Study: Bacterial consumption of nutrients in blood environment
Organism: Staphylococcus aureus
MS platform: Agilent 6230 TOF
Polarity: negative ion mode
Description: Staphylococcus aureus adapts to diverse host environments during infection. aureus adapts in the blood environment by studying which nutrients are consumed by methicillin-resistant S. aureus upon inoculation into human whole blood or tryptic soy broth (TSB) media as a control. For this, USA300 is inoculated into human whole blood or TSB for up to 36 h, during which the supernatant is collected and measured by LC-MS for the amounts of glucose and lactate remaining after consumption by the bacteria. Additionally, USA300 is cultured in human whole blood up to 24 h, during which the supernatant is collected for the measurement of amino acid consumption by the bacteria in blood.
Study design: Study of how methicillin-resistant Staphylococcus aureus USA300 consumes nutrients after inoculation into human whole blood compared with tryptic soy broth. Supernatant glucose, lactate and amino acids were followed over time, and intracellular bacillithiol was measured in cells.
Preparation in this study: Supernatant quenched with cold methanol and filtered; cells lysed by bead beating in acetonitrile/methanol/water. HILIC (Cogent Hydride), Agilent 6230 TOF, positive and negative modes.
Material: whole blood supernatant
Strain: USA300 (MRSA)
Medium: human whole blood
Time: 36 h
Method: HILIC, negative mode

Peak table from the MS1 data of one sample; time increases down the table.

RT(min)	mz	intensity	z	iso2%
20.98	276.920	9.7e3	-	-
20.98	414.890	9.3e3	-	-
20.98	612.841	6.9e3	-	-
21.00	444.876	8.5e3	-	-
21.03	222.952	9.3e3	-	-
21.05	1022.566	8.5e3	-	-
21.05	548.840	6.7e3	-	-
21.05	190.936	6.5e3	-	-
21.07	1021.657	1.2e4	-	-
21.07	1037.998	8.0e3	-	-
21.08	352.916	1.3e4	-	-
21.08	567.860	7.7e3	-	-
21.08	552.857	7.2e3	-	-
21.08	268.972	6.5e3	-	-
21.08	536.853	6.4e3	-	-
21.10	448.862	6.9e3	-	-
21.10	368.969	6.3e3	-	-
21.12	111.879	1.1e4	-	-
21.12	420.854	9.1e3	-	-
21.12	458.882	6.3e3	-	-
21.13	284.939	1.2e4	-	-
21.13	424.887	8.4e3	-	-
21.13	160.974	8.0e3	-	-
21.13	268.902	7.1e3	-	-
21.15	336.914	8.8e3	-	-
21.15	340.912	8.8e3	-	-
21.15	514.849	6.8e3	-	-
21.15	377.907	6.3e3	-	-
21.17	360.900	1.2e4	-	-
21.17	380.897	6.9e3	-	-
21.18	582.843	9.6e3	-	-
21.18	551.866	8.1e3	-	-
21.20	284.936	1.2e4	-	-
21.20	354.918	1.1e4	-	-
21.20	505.881	9.9e3	-	-
21.20	413.910	7.7e3	-	-
21.20	266.970	6.9e3	-	-
21.20	344.987	6.5e3	-	-
21.23	111.873	1.2e4	-	-
21.23	552.855	6.9e3	-	-
